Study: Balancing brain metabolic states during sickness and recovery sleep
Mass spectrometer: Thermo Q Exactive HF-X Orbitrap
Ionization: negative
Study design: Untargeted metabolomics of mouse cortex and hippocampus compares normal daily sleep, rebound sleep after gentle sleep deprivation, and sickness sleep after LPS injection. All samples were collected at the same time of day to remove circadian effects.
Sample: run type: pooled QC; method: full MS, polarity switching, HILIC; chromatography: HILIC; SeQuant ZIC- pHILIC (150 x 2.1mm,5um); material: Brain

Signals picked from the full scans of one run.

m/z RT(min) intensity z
174.044 9.28 1.7e7 -
174.046 9.28 7.7e6 -
115.003 9.28 5.8e6 -
132.030 9.30 9.7e7 -
114.019 9.30 9.3e6 -
174.060 9.30 7.1e6 1
175.044 9.32 1.2e8 1
156.030 9.32 8.5e6 -
174.040 9.34 1.8e9 1
130.051 9.34 7.0e7 1
214.048 9.34 5.8e7 1
178.054 9.34 2.1e7 -
112.040 9.34 7.6e6 1
115.003 9.34 7.2e6 -
132.030 9.36 1.5e8 1
88.040 9.36 2.8e7 -
133.033 9.36 6.6e6 1
104.035 9.38 8.8e6 1
132.030 9.40 1.3e8 1
225.099 9.40 5.0e6 1
94.980 9.43 1.4e7 -
171.006 9.43 1.4e7 -
94.981 9.49 1.4e7 -
171.006 9.51 5.2e7 1
343.020 9.51 6.6e6 1
117.019 9.53 9.5e6 -
323.028 9.58 3.7e7 1
117.019 9.58 3.5e7 1
229.012 9.58 5.3e6 1
117.019 9.62 5.0e7 1
147.030 9.64 1.3e7 1
558.064 9.66 1.7e7 1
96.970 9.66 8.6e6 -
239.115 9.68 1.4e7 1
168.991 9.70 8.6e6 1
147.030 9.73 5.9e7 1
129.019 9.73 6.2e6 1
606.075 9.75 2.3e7 1
210.028 9.77 7.7e6 1
140.012 9.83 7.3e6 -
